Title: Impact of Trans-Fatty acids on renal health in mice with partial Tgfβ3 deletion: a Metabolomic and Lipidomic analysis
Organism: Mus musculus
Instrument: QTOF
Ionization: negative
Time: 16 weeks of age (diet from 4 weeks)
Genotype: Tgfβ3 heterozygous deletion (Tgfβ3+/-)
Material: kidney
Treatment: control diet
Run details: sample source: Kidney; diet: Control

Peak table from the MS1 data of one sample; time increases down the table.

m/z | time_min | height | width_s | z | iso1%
97.946 | 22.32 | 1.0e3 | 47 | - | -
324.889 | 22.34 | 1.7e3 | 56 | - | -
219.951 | 22.34 | 1.5e3 | 6 | - | -
449.970 | 22.34 | 1.1e3 | 53 | - | -
180.916 | 22.35 | 1.3e3 | 10 | - | -
239.904 | 22.35 | 1.0e3 | 12 | - | -
1333.229 | 22.35 | 1.0e3 | 18 | 1 | 101
1323.203 | 22.35 | 1.0e3 | 19 | 1 | 124
143.939 | 22.37 | 1.5e3 | 54 | - | -
494.875 | 22.37 | 1.3e3 | 91 | - | -
796.739 | 22.37 | 1.1e3 | 22 | - | -
178.951 | 22.39 | 1.5e3 | 260 | - | -
311.961 | 22.39 | 1.1e3 | 40 | - | -
94.995 | 22.39 | 1.0e3 | 53 | - | -
222.950 | 22.40 | 1.8e3 | 95 | - | -
309.858 | 22.40 | 1.3e3 | 351 | - | -
236.928 | 22.42 | 1.2e3 | 29 | - | -
342.845 | 22.42 | 1.1e3 | 14 | - | -
225.915 | 22.44 | 9.6e2 | 12 | - | -
170.988 | 22.47 | 1.7e3 | 108 | - | -
676.794 | 22.47 | 1.2e3 | 9 | - | -
888.118 | 22.47 | 1.1e3 | 66 | - | -
489.826 | 22.47 | 1.1e3 | 37 | - | -
418.847 | 22.47 | 1.0e3 | 24 | - | -
378.981 | 22.49 | 1.8e3 | 84 | - | -
116.986 | 22.49 | 1.4e3 | 24 | - | -
510.981 | 22.49 | 1.1e3 | 50 | - | -
398.882 | 22.49 | 1.1e3 | 59 | - | -
229.916 | 22.49 | 9.5e2 | 32 | - | -
219.967 | 22.50 | 2.2e3 | 418 | - | -
181.992 | 22.50 | 1.3e3 | 120 | - | -
270.976 | 22.50 | 1.2e3 | 94 | - | -
310.991 | 22.50 | 9.6e2 | 26 | - | -
574.969 | 22.54 | 1.0e3 | 9 | - | -
260.996 | 22.54 | 9.5e2 | 13 | - | -
336.865 | 22.55 | 2.4e3 | 49 | - | -
154.992 | 22.55 | 1.7e3 | 99 | - | -
248.884 | 22.55 | 1.1e3 | 11 | - | -
342.850 | 22.55 | 1.1e3 | 100 | - | -
233.943 | 22.57 | 1.2e3 | 27 | - | -
324.995 | 22.57 | 1.0e3 | 23 | - | -
151.892 | 22.57 | 9.7e2 | 15 | - | -
188.933 | 22.59 | 1.8e3 | 42 | - | -
339.875 | 22.59 | 1.3e3 | 161 | - | -
460.987 | 22.59 | 1.1e3 | 54 | - | -
384.862 | 22.59 | 1.1e3 | 53 | - | -
171.875 | 22.59 | 9.8e2 | 60 | - | -
412.995 | 22.59 | 9.7e2 | 9 | - | -
144.992 | 22.60 | 2.6e3 | 112 | - | -
453.788 | 22.60 | 1.2e3 | 81 | - | -
878.087 | 22.60 | 9.7e2 | 24 | - | -
411.881 | 22.60 | 9.6e2 | 42 | - | -
335.862 | 22.62 | 1.0e3 | 45 | - | -
296.990 | 22.64 | 1.6e3 | 187 | - | -
172.991 | 22.65 | 1.7e3 | 159 | - | -
219.950 | 22.65 | 1.3e3 | 14 | - | -
416.848 | 22.65 | 1.1e3 | 26 | - | -
392.883 | 22.65 | 1.0e3 | 30 | - | -
306.861 | 22.65 | 9.4e2 | 25 | - | -
304.983 | 22.67 | 1.3e3 | 112 | - | -
131.995 | 22.67 | 1.2e3 | 36 | - | -
264.999 | 22.67 | 1.1e3 | 33 | - | -
374.986 | 22.67 | 1.0e3 | 60 | - | -
244.985 | 22.69 | 2.7e3 | 98 | - | -
305.863 | 22.69 | 1.9e3 | 169 | - | -
462.976 | 22.69 | 1.4e3 | 92 | - | -
113.941 | 22.69 | 9.5e2 | 16 | - | -
626.969 | 22.72 | 1.6e3 | 117 | - | -
676.966 | 22.72 | 1.5e3 | 146 | - | -
560.978 | 22.72 | 1.2e3 | 69 | - | -
1348.226 | 22.72 | 1.1e3 | 77 | - | -
250.983 | 22.72 | 1.0e3 | 103 | - | -
269.131 | 22.72 | 9.8e2 | 40 | - | -
660.971 | 22.72 | 9.3e2 | 50 | - | -
595.966 | 22.74 | 2.0e3 | 120 | - | -
550.973 | 22.74 | 1.9e3 | 127 | - | -
422.971 | 22.74 | 1.3e3 | 23 | - | -
354.980 | 22.74 | 1.3e3 | 69 | - | -
610.974 | 22.74 | 1.0e3 | 75 | - | -
254.987 | 22.75 | 1.8e3 | 93 | - | -
123.878 | 22.75 | 1.3e3 | 19 | - | -
576.973 | 22.75 | 1.3e3 | 129 | - | -
500.976 | 22.75 | 1.1e3 | 97 | - | -
291.886 | 22.75 | 1.0e3 | 7 | - | -
191.000 | 22.75 | 1.0e3 | 27 | - | -
104.996 | 22.75 | 1.0e3 | 34 | - | -
794.621 | 22.77 | 2.2e3 | 10 | 1 | 54
344.979 | 22.77 | 2.0e3 | 90 | - | -
562.968 | 22.77 | 1.7e3 | 112 | - | -
208.984 | 22.77 | 1.7e3 | 115 | - | -
362.943 | 22.77 | 1.4e3 | 48 | - | -
148.950 | 22.77 | 1.0e3 | 16 | - | -
236.948 | 22.77 | 1.0e3 | 7 | - | -
312.172 | 22.77 | 9.9e2 | 38 | - | -
812.945 | 22.77 | 9.8e2 | 41 | - | -
351.905 | 22.77 | 9.8e2 | 11 | - | -
600.970 | 22.79 | 2.3e3 | 123 | - | -
650.966 | 22.79 | 2.2e3 | 129 | - | -
174.997 | 22.79 | 1.2e3 | 52 | - | -
756.955 | 22.79 | 1.0e3 | 72 | - | -
